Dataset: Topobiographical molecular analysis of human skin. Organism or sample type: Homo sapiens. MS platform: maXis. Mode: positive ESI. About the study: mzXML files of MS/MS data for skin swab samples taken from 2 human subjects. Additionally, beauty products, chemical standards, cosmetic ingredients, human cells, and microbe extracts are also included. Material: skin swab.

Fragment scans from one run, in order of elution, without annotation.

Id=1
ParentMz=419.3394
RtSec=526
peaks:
107.9656  0.09
125.1289  0.07
127.1139  0.08
127.1474  0.28
128.1493  0.10
143.0841  0.09
149.0233  1.00
150.0238  0.07
167.0338  0.23
171.1386  0.08
193.1414  0.08
201.1639  0.07
217.1597  0.06
233.2259  0.07
237.2234  0.07
257.1908  0.07
259.8857  0.07
275.1615  0.08
276.1680  0.07
293.1732  0.17
332.3016  0.06
374.3497  0.07
375.3428  0.07
379.3013  0.07
381.3213  0.07
416.3832  0.05
417.1994  0.05
417.3885  0.06

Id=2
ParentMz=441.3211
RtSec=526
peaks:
109.0965  0.75
123.1155  0.71
165.0888  0.75
175.0075  0.82
175.1385  0.68
201.1668  0.75
269.2178  0.68
269.8575  0.68
300.7859  0.93
307.2594  0.68
325.2846  0.71
369.2549  0.79
381.7174  1.00
397.3565  0.50
407.3548  0.61
421.3899  0.75
425.2308  0.75
425.3721  0.64
439.2696  0.61

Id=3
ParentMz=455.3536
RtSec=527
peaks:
141.1094  0.09
163.1531  0.09
173.0373  0.08
174.0404  0.09
175.0153  1.00
176.0179  0.21
185.1279  0.08
193.0202  0.12
201.1668  0.09
231.2081  0.08
237.2203  0.08
257.2418  0.10
293.1764  0.08
315.1784  0.12
369.8320  0.09
387.2609  0.08
407.2427  0.08
413.2680  0.06
423.3593  0.09
452.5125  0.09
453.3333  0.08

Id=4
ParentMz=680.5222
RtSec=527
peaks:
107.0853  0.08
147.1170  0.08
222.1389  0.08
227.2016  0.27
228.2072  0.10
251.0466  0.10
261.1125  0.10
282.9224  0.09
309.2761  0.10
327.0810  0.52
328.0863  0.09
337.1079  0.12
337.7365  0.10
365.1336  0.26
383.1402  0.44
384.1461  0.18
439.2030  0.34
440.2071  0.21
495.2688  0.21
514.3754  0.08
607.3945  0.24
608.3987  0.09
649.4605  0.08
663.4538  1.00
664.4562  0.57
665.4632  0.13
678.5398  0.09
680.5275  0.23

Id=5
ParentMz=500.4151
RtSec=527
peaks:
124.9889  0.08
125.0956  0.08
175.0159  1.00
176.0186  0.13
193.0287  0.07
201.1019  0.08
209.1513  0.08
263.2382  0.06
264.1174  0.07
269.0091  0.08
271.1590  0.10
276.0821  0.08
277.1634  0.07
300.2551  0.07
315.1738  0.55
316.1737  0.09
353.3200  0.08
419.3703  0.08
420.3683  0.06
441.2956  0.06
455.3231  0.25
457.3440  0.10
463.2819  0.07
481.2527  0.08
497.3877  0.06

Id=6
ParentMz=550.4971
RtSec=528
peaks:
99.0792  0.06
100.0871  0.07
115.1121  0.07
127.0802  0.08
159.1176  0.06
161.1151  0.06
171.1374  1.00
172.1392  0.06
173.1557  0.06
177.1195  0.07
181.1218  0.06
185.1505  0.10
199.1724  0.11
200.1669  0.06
225.1268  0.06
227.1982  0.15
228.2023  0.06
229.2141  0.06
245.1863  0.06
248.9112  0.06
274.1496  0.07
277.2089  0.11
303.2207  0.06
306.2862  0.06
339.3288  0.09
527.9844  0.06
533.4424  0.13
548.4259  0.06

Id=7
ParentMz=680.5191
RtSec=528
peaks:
115.0737  0.12
135.1149  0.09
206.1438  0.10
229.1449  0.11
251.0438  0.25
255.2292  0.12
307.1054  0.16
327.0754  0.38
327.7634  0.10
328.0844  0.15
363.1729  0.10
365.1359  0.32
383.1397  0.70
384.1447  0.24
439.2036  0.38
440.2062  0.15
495.2638  0.23
496.2737  0.20
506.4341  0.10
607.3932  0.25
663.4535  1.00
663.5555  0.10
664.4575  1.00
665.4612  0.24
670.6398  0.11
676.5240  0.11
677.4706  0.10
678.5383  0.18

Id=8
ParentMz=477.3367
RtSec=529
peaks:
127.0421  0.23
133.0865  0.24
139.0041  0.21
175.0107  0.36
177.0205  0.17
209.1512  0.25
223.1683  0.24
267.1437  0.20
273.1793  0.20
277.1420  0.29
278.1518  0.25
295.1951  0.21
296.3405  0.25
298.3632  0.20
308.8734  0.21
334.2633  0.19
337.1009  0.34
337.1556  1.00
338.1596  0.24
413.0163  0.20
415.2577  0.21
435.3671  0.17
441.3951  0.19
442.3629  0.19
443.3689  0.21
463.3569  0.25
463.3932  0.24

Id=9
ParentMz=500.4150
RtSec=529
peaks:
123.0140  0.05
157.0010  0.03
175.0156  1.00
176.0168  0.12
177.0247  0.04
193.0276  0.03
210.1156  0.04
255.1573  0.04
303.1696  0.04
315.1731  0.35
316.1768  0.03
317.1699  0.04
364.1949  0.04
365.1341  0.05
385.3336  0.03
446.8335  0.04
455.3318  0.12
456.3259  0.05
461.3402  0.03
481.4838  0.04
497.3682  0.03
498.3283  0.04

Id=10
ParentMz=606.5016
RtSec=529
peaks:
115.1107  0.35
131.0713  0.17
145.1223  0.20
171.1349  0.24
173.1510  0.43
225.1060  0.20
231.1988  0.29
233.1770  0.43
234.1801  0.17
269.7208  0.33
272.2010  0.24
289.2377  0.24
299.2383  0.31
365.1415  0.22
383.3310  0.18
386.2989  0.20
388.7921  0.17
597.9522  1.00
598.4556  0.86
598.9509  0.23
599.4596  0.25
599.9667  0.48
600.4369  0.45
600.9350  0.20
603.4075  0.25
604.4575  0.20
604.9107  0.23

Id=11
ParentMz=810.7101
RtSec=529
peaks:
132.0450  0.05
145.1217  1.00
146.1240  0.25
149.0888  0.06
166.0993  0.06
175.1332  0.06
199.1303  0.09
217.1799  0.30
283.2611  0.13
283.2970  0.06
289.2359  0.55
290.2434  0.12
302.1977  0.06
316.1733  0.06
331.2278  0.06
335.2273  0.06
361.2955  0.13
365.1380  0.08
433.3475  0.19
434.3553  0.13
441.2907  0.08
505.4150  0.14
577.4634  0.06
764.7860  0.06
793.6379  0.25
794.6345  0.21
807.4440  0.06
808.6861  0.06

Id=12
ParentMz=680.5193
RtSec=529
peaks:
157.1202  0.11
185.1305  0.07
232.1886  0.07
251.0465  0.11
261.1156  0.09
283.2585  0.08
289.2392  0.07
302.2011  0.07
307.1127  0.07
327.0794  0.21
337.0999  0.11
345.1646  0.08
365.1336  0.27
383.1376  0.76
384.1432  0.09
385.1521  0.07
439.2039  0.54
440.2093  0.12
441.2094  0.07
495.2613  0.18
496.2608  0.13
551.3248  0.08
607.3885  0.10
608.3837  0.15
663.4526  1.00
664.4575  0.48
665.4611  0.09
677.4562  0.08

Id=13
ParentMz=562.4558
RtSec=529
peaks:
103.0222  0.29
141.1125  1.00
171.1360  0.29
173.1584  0.45
175.1226  0.28
178.8812  0.28
200.1753  0.26
221.0113  0.31
221.0379  0.30
228.2069  0.28
239.1810  0.28
241.2177  0.28
260.2350  0.29
261.1692  0.26
264.2697  0.94
265.2736  0.26
269.7142  0.29
298.7361  0.28
336.7725  0.28
480.4294  0.44
481.4252  0.31
485.3741  0.68
546.5333  0.40
554.4083  0.28
555.0292  0.29
559.3992  0.28
559.8989  0.30
560.3918  0.60

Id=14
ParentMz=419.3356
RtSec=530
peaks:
117.0721  0.08
121.0287  0.08
123.0339  0.06
127.1479  0.44
149.0226  1.00
150.0264  0.21
151.0983  0.09
167.0325  0.17
168.0354  0.06
275.1660  0.15
282.8521  0.06
287.8528  0.07
293.1725  0.20
307.0801  0.07
337.1053  0.11
400.3512  0.07
404.2464  0.05
405.3307  0.06
417.1898  0.10

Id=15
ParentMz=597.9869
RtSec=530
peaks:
115.1095  0.68
141.1141  0.81
142.1155  0.35
159.1360  0.26
173.1534  1.00
174.1559  0.31
175.1318  0.26
231.1967  0.47
233.1779  0.42
243.1740  0.31
249.2018  0.18
251.2126  0.18
269.7216  0.54
270.7255  0.22
289.2358  0.27
298.7354  0.32
299.2391  0.18
327.7578  0.44
328.2747  0.20
349.2620  0.18
414.8239  0.18
415.3213  0.18
463.3514  0.25
581.3770  0.18
594.4136  0.33
595.4332  0.23
596.4379  0.19
596.4769  0.35

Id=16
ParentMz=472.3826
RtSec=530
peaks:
111.0467  0.04
154.0205  0.04
157.0056  0.08
161.1328  0.04
171.1360  0.05
175.0153  1.00
176.0215  0.13
193.0274  0.08
277.1461  0.04
278.1373  0.04
311.1313  0.04
315.1721  0.36
316.1740  0.04
375.3389  0.04
420.3946  0.04
429.3072  0.03
433.3291  0.04
452.4617  0.05
455.3263  0.12
456.3194  0.07
470.3622  0.03

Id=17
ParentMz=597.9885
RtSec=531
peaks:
115.1128  0.39
116.1147  0.19
117.0903  0.26
141.1142  0.54
173.1520  1.00
175.1304  0.26
193.1422  0.13
214.1488  0.20
231.1944  0.26
233.1762  0.40
241.1232  0.17
243.1747  0.38
269.7192  0.64
270.2130  0.17
272.7015  0.16
289.2359  0.23
298.7430  0.35
299.2405  0.25
301.7258  0.16
327.7602  0.33
330.2411  0.18
347.2770  0.24
356.7793  0.15
357.2797  0.26
405.3188  0.21
581.3785  0.21
594.4377  0.14
595.4460  0.14

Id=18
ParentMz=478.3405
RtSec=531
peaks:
107.0873  0.25
115.0694  0.28
119.0878  0.28
149.0209  0.28
177.1022  0.29
209.1397  0.29
237.1835  0.27
251.1621  0.24
257.2258  0.28
317.1710  0.24
337.1534  1.00
342.9740  0.24
365.3138  0.23
368.2812  0.27
372.3366  0.28
430.7792  0.28
435.3700  0.43
441.2998  0.48
463.3984  0.27
475.3262  0.33
475.3801  0.24
476.3538  0.18

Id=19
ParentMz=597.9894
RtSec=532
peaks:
112.0835  0.09
115.1111  0.24
117.0913  0.17
141.1128  0.19
159.1384  0.06
173.1536  1.00
174.1565  0.11
175.1319  0.24
214.1528  0.08
231.1956  0.28
232.1985  0.10
233.1748  0.23
241.1968  0.10
243.1795  0.15
269.7184  0.33
272.1964  0.13
289.2355  0.11
291.2164  0.12
298.7396  0.36
309.2234  0.08
327.7597  0.16
328.2585  0.08
330.2402  0.07
356.7835  0.09
360.2634  0.06
385.8019  0.10
595.4372  0.08
595.9373  0.07

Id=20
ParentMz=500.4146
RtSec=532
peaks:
105.0316  0.04
122.9920  0.03
143.0745  0.03
157.0059  0.03
175.0151  1.00
176.0169  0.08
177.0167  0.04
177.0908  0.02
193.0252  0.07
194.0312  0.05
246.1491  0.03
261.2526  0.03
291.2323  0.03
315.1715  0.44
316.1734  0.09
317.1833  0.02
385.3381  0.03
387.2098  0.03
453.3602  0.02
455.3284  0.24
456.3334  0.10
457.3341  0.05
461.3133  0.03
497.3642  0.03
498.3726  0.04

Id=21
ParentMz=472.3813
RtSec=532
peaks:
141.1615  0.04
155.0709  0.03
175.0148  1.00
175.1872  0.02
176.0167  0.04
177.0201  0.03
185.1575  0.04
193.0258  0.05
242.9189  0.03
277.1406  0.03
315.1711  0.17
316.1715  0.05
337.1410  0.03
363.1143  0.03
403.2602  0.03
429.3690  0.03
455.3281  0.20
469.2685  0.03
469.3419  0.03

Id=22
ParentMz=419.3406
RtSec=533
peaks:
107.9717  0.07
121.0274  0.14
127.1479  0.20
128.1527  0.12
149.0232  1.00
150.0267  0.10
151.0274  0.10
151.0958  0.06
165.0734  0.06
167.0387  0.07
189.0655  0.07
190.9949  0.06
231.1234  0.06
293.1717  0.08
294.1779  0.10
337.1054  0.05
338.1128  0.05
377.3212  0.05
389.3685  0.05
400.0766  0.14
403.3760  0.07
405.3590  0.06
417.3305  0.04
419.3377  0.11

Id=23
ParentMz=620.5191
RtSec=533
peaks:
117.0922  0.25
128.1537  0.26
147.1000  0.27
173.1513  0.43
185.1629  0.35
251.1557  0.35
262.1918  0.27
283.7321  0.27
298.7403  0.27
338.2334  0.33
447.4304  0.29
597.9606  0.35
608.9227  0.27
609.9176  0.25
610.9393  0.24
611.9775  0.47
612.4814  0.30
612.9636  0.42
616.9323  0.90
617.2823  0.29
617.4326  0.90
617.9323  1.00
618.1199  0.39
618.2980  0.38
618.4046  0.79
618.4921  0.47

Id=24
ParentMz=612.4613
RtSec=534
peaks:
115.1125  0.04
117.0917  0.02
173.1546  0.12
174.1576  0.02
185.1355  0.02
214.1552  0.05
231.1955  0.04
243.1750  0.06
272.1973  0.06
272.6980  0.06
289.2372  0.02
301.2212  0.03
301.7170  0.02
330.2380  0.03
359.2593  0.02
359.7619  0.02
369.2608  0.02
529.4098  0.02
600.4354  0.06
600.9315  0.13
601.4348  0.07
601.9372  0.03
608.9462  0.64
609.4481  1.00
609.9498  0.71
610.1759  0.02
610.4514  0.21
610.9490  0.08

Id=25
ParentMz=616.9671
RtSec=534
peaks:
107.0886  0.47
111.0781  0.39
173.1505  0.51
231.1927  0.42
296.3096  0.36
297.3063  0.37
309.2088  0.39
331.2458  0.49
333.1483  0.36
347.2825  0.63
353.1964  0.37
390.2595  0.41
416.3035  0.37
473.2781  0.39
477.3091  0.37
501.3106  0.37
597.4653  0.42
602.5942  0.44
608.4166  1.00
608.9127  0.95
612.9458  0.39
613.4330  0.66
613.4661  0.76
613.5169  0.41
613.9515  0.37
614.4770  0.73
615.4588  0.68

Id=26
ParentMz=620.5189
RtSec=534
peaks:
115.1142  0.29
117.0926  0.42
152.0063  0.28
175.1278  0.37
217.1827  0.32
269.7103  0.36
312.7569  0.33
393.2028  0.29
405.2709  0.29
406.9656  0.38
528.8596  0.27
557.8682  0.29
597.9619  0.42
599.3336  0.27
608.4182  0.38
610.9539  0.28
616.4357  0.32
616.9309  0.95
617.2951  0.65
617.4319  1.00
617.4419  0.71
617.8087  0.44
617.9438  0.97
618.4282  0.45
618.4714  0.85
618.5336  0.35
618.9042  0.55

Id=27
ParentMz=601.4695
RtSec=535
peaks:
115.1122  0.36
117.0915  0.27
173.1533  1.00
175.1325  0.24
214.1560  0.14
231.1951  0.39
233.1723  0.41
241.1978  0.10
243.1756  0.23
244.1771  0.12
251.1910  0.13
269.7175  0.19
270.2224  0.27
270.7191  0.11
272.1952  0.45
289.2319  0.23
298.7402  0.16
299.2444  0.14
299.7393  0.10
301.2201  0.21
327.7584  0.17
328.2642  0.14
330.2390  0.15
347.2799  0.14
597.9520  0.89
598.4557  0.57
598.9585  0.30
599.4585  0.18

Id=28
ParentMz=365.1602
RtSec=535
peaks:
151.0955  1.00
184.2145  1.00
363.3682  0.95

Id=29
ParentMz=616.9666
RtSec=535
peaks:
97.1003  0.33
117.0936  1.00
123.0780  0.33
133.0865  0.36
174.1544  0.49
178.0935  0.46
193.1247  0.36
200.1218  0.38
265.1457  0.34
265.2493  0.38
269.7235  0.39
295.2348  0.33
310.2725  0.34
359.1472  0.38
381.9580  0.56
418.6555  0.46
447.2957  0.36
459.2617  0.36
518.8306  0.36
546.3716  0.33
608.4211  0.34
608.9064  0.41
608.9457  0.34
609.4855  0.34
612.4482  0.39
613.3495  0.46
614.4610  0.77
615.4653  0.59

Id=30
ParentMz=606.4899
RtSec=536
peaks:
115.1112  0.25
117.0901  0.26
173.1532  0.39
175.1320  0.11
214.1538  0.07
231.1944  0.18
233.1716  0.07
243.1775  0.08
269.7210  0.12
270.2202  0.07
272.1980  0.05
289.2360  0.09
291.2160  0.06
298.7373  0.07
327.7597  0.09
328.2658  0.05
347.2756  0.04
356.7818  0.10
369.2594  0.04
524.4514  0.08
529.4056  0.08
597.9542  1.00
598.4551  0.64
598.9588  0.25
599.4634  0.11
600.4323  0.21
600.9329  0.11
601.4340  0.10

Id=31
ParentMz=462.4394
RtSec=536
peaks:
121.0965  0.07
133.0852  0.06
149.0201  0.12
171.1379  1.00
172.1421  0.10
185.1494  0.15
199.1696  0.09
199.2032  0.09
227.2001  0.41
228.2016  0.09
249.2029  0.07
282.9055  0.09
293.1764  0.07
306.1921  0.07
445.3951  0.09
446.3909  0.05

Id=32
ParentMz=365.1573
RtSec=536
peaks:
95.0464  0.87
149.0184  0.63
243.1008  0.93
244.1009  1.00
261.8571  0.67
277.1433  0.80
347.3212  0.70
363.3302  0.63

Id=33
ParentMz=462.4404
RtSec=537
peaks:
107.9655  0.05
111.1158  0.04
133.0888  0.05
135.1194  0.05
163.1504  0.05
165.1628  0.05
171.1381  1.00
172.1421  0.11
173.0791  0.04
185.1513  0.12
199.1687  0.04
227.1959  0.04
228.2040  0.03
239.1471  0.04
275.1561  0.03
385.8027  0.05
400.2237  0.05
416.3928  0.04
419.3148  0.03
421.3529  0.09
445.3912  0.08
446.3838  0.03
447.4051  0.03
460.3531  0.04

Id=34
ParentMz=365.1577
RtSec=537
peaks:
201.0539  0.95
244.1022  0.95
282.9590  0.95
344.1753  1.00
363.2718  0.80

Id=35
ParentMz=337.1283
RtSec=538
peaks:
192.1203  0.49
193.1606  0.46
200.0375  0.46
335.1240  1.00
335.3218  0.54

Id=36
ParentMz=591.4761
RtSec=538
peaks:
115.1112  0.56
116.1190  0.38
117.0915  0.43
141.1138  0.51
173.1543  0.77
214.1492  0.39
215.1483  0.38
231.1958  0.69
233.1768  0.79
294.2760  0.41
339.3240  0.43
366.1381  0.41
383.3271  0.64
540.8372  0.38
572.4999  0.38
573.3724  0.38
575.4088  0.38
576.4901  0.38
583.9321  0.74
588.0807  0.38
588.4918  0.41
589.3905  1.00
589.4579  0.59
589.7260  0.44

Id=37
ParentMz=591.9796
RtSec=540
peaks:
90.0624  0.41
105.0745  0.39
115.1103  0.61
141.1123  0.63
142.1204  0.43
169.2013  0.39
173.1520  0.65
175.1286  0.93
199.1329  0.41
200.1386  0.63
203.1285  0.44
203.1994  0.44
233.1712  0.41
241.2023  0.44
251.1307  0.46
269.7185  0.50
280.2629  0.54
313.2812  0.44
323.2920  1.00
336.3422  0.48
371.2589  0.44
385.7990  0.41
471.3902  0.41
540.3612  0.63
569.4233  0.41
574.5115  0.46
586.4207  0.44
589.4105  0.98

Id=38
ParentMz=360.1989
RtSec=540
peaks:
105.0330  0.31
106.0335  0.05
107.9670  0.06
163.0736  1.00
163.9056  0.06
164.0800  0.13
188.0963  0.06
231.1537  0.05
269.2145  0.05
323.1689  0.06
338.9030  0.05

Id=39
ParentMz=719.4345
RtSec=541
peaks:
131.0737  0.40
177.0914  0.90
236.1835  0.35
283.2604  0.37
291.1580  0.35
307.2650  0.38
309.2747  0.57
310.2729  0.35
319.1217  0.37
377.1950  0.48
377.2559  0.51
387.2227  0.38
473.3046  0.38
487.3082  0.37
511.3905  0.44
531.3228  0.38
549.4437  0.40
559.3212  0.43
560.3206  0.40
599.4658  0.40
715.4795  0.41
715.5718  0.44
716.3633  0.37
716.6944  0.37
717.1522  0.62
717.3816  0.70
717.4604  0.56
717.4937  1.00

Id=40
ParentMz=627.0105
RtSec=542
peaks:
115.1123  0.38
117.0893  0.32
173.1533  1.00
174.1601  0.49
175.1319  0.28
231.1952  0.37
233.1699  0.39
269.7214  0.48
270.2214  0.33
278.7446  0.23
282.2809  0.22
283.2614  0.23
298.7415  0.48
301.2207  0.35
347.2750  0.30
356.7797  0.25
365.2850  0.22
405.3222  0.25
484.3591  0.21
494.3602  0.33
593.3433  0.22
616.1503  0.24
617.8145  0.20
618.3680  0.22
623.4722  0.30
623.6843  0.20
625.1308  0.45
625.4607  0.45

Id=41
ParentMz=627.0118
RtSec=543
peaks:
115.1121  0.59
117.0903  0.17
173.1534  1.00
174.1544  0.23
175.1334  0.19
231.1957  0.65
232.1933  0.16
233.1766  0.25
241.1976  0.18
243.1741  0.27
250.2001  0.24
269.7185  0.43
270.2206  0.12
272.1965  0.21
289.2350  0.22
291.2157  0.13
298.7412  0.44
299.2393  0.13
301.2176  0.24
301.7216  0.12
327.7611  0.35
328.2609  0.15
330.2451  0.13
347.2756  0.16
356.7795  0.13
423.3638  0.12
618.4617  0.12
625.1234  0.21

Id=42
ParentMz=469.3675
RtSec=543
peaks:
107.9635  0.08
119.0878  0.09
123.1133  0.08
175.0146  1.00
175.0701  0.09
176.0179  0.18
193.0245  0.07
226.9533  0.09
227.9938  0.09
244.8410  0.08
261.9249  0.09
283.1800  0.09
315.1807  0.09
450.3666  0.09
453.3739  0.11
466.5343  0.06
467.3659  0.17

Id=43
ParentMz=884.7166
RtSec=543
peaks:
109.1034  0.07
121.1010  0.06
139.0745  0.06
163.1505  0.06
167.1053  0.06
199.1753  0.06
227.2005  1.00
228.2023  0.26
229.2039  0.13
237.1989  0.06
255.2330  0.18
256.2402  0.06
273.2025  0.06
282.1237  0.06
283.2629  0.22
297.2620  0.08
299.1090  0.06
311.2911  0.08
355.9258  0.08
524.3796  0.06
611.3279  0.07
706.8813  0.06
729.4820  0.06
793.5540  0.08
851.6217  0.06
874.6035  0.06
880.7567  0.07
882.5925  0.08

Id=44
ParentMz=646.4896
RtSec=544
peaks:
108.0937  0.35
133.0840  0.32
161.0950  0.35
173.1524  0.57
221.1562  0.31
227.2019  0.35
232.1977  0.42
251.1714  0.31
262.1919  0.32
271.1327  0.35
289.2003  0.37
292.2715  0.31
309.2684  0.31
337.1064  0.86
347.2881  0.37
365.1404  0.46
367.3814  0.37
377.2209  0.31
385.3539  0.37
429.3569  0.32
463.3056  0.31
491.3363  0.32
626.6166  0.34
634.9703  0.34
637.4318  1.00
642.9736  0.37
643.4763  0.37
644.4810  0.48

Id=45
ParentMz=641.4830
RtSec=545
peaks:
115.1108  0.06
117.0910  0.02
173.1527  0.08
174.1556  0.02
185.1362  0.02
214.1572  0.03
231.1963  0.02
233.1733  0.02
243.1765  0.05
272.1971  0.04
272.7007  0.02
289.2370  0.02
301.2159  0.03
330.2382  0.02
330.7404  0.01
371.2393  0.01
387.2670  0.01
429.2805  0.02
445.3181  0.01
629.4534  0.05
629.9564  0.07
630.4589  0.01
637.9680  0.82
638.1484  0.01
638.4701  1.00
638.9706  0.42
639.4722  0.15
639.9772  0.03

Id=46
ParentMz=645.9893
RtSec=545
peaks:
115.1109  0.79
117.0915  0.48
141.1218  0.46
145.0720  0.56
171.0684  0.44
173.1526  0.92
175.0964  0.50
227.2079  0.52
234.1802  0.44
264.1820  0.44
270.1875  0.46
288.2004  0.42
298.7343  0.58
316.8844  0.42
337.1023  0.60
365.1328  0.42
365.2924  0.42
379.2393  0.48
414.7759  0.42
558.4886  0.40
599.4363  0.44
609.5135  0.42
639.1455  0.46
642.4563  0.65
643.1326  0.46
643.4292  0.44
643.4842  1.00
643.6791  0.50

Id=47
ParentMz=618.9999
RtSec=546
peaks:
115.1119  0.47
117.0914  0.40
121.0637  0.11
155.1081  0.19
173.1530  1.00
174.1589  0.16
175.1336  0.31
231.1944  0.48
233.1729  0.56
290.2358  0.17
291.2173  0.33
315.1769  0.18
341.3119  0.11
347.2885  0.16
349.2627  0.14
407.3045  0.22
411.3441  0.15
413.3517  0.11
465.3461  0.17
504.3513  0.11
512.4030  0.15
599.4608  0.18
615.9276  0.14
616.4621  0.11
616.9573  0.12
617.1272  0.12
617.2921  0.16
617.4703  0.15

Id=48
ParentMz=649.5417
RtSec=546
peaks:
108.0854  0.23
117.0892  0.16
173.1508  0.35
175.1253  0.23
233.0801  0.17
283.3539  0.18
290.7305  0.20
293.2002  0.20
309.2789  0.18
337.1056  0.95
338.0997  0.22
339.2361  0.18
350.2436  0.22
393.2556  0.18
477.9045  0.18
526.3298  0.18
563.4233  0.19
626.9749  0.27
634.5296  0.22
637.4396  0.28
637.9371  0.32
641.4952  0.34
645.9545  1.00
646.4525  0.91
646.9516  0.72
647.4574  0.38
647.9559  0.16

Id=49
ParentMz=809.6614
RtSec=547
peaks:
99.0792  0.29
115.1114  0.86
117.0902  0.45
127.0757  0.29
173.1544  0.45
175.1336  0.31
209.1541  0.29
231.1926  0.92
232.2000  0.28
233.1738  0.59
255.2353  0.36
283.2639  1.00
309.2682  0.33
365.1302  0.54
407.2988  0.31
547.3296  0.29
640.4464  0.52
738.4951  0.36
747.5161  0.36
759.5060  0.26
793.4702  0.29
801.9435  0.26
802.0449  0.26
802.4334  0.32
803.5545  0.28
806.4919  0.45
806.5555  0.30
807.5856  0.39

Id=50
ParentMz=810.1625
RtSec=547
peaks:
115.1096  0.26
116.1126  0.38
117.0893  0.74
173.1535  1.00
174.1561  0.21
175.1351  0.31
227.2003  0.60
231.1968  0.40
232.1947  0.23
233.1731  0.34
234.1863  0.24
255.2293  0.40
269.7127  0.24
283.2643  0.29
285.2715  0.22
291.2155  0.25
308.2467  0.20
309.2825  0.20
338.1057  0.20
380.2002  0.26
406.3525  0.27
459.2791  0.22
540.4121  0.28
615.5282  0.23
767.9841  0.25
804.0699  0.22
808.1997  0.21
808.6279  0.23

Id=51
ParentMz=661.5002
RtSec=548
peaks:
109.0999  0.49
159.1328  0.35
175.1299  0.32
176.1556  0.41
186.1277  0.38
195.0999  0.41
211.2412  0.32
215.1572  0.34
227.2000  0.70
233.1750  1.00
234.1803  0.52
255.2361  0.79
277.7165  0.39
281.2530  0.38
299.7353  0.34
319.1678  0.32
319.7506  0.34
323.8771  0.39
342.9191  0.38
354.0006  0.32
355.7834  0.34
365.3002  0.32
405.2224  0.32
405.3296  0.34
426.3305  0.32
515.3230  0.35
534.0255  0.37
658.5144  0.46
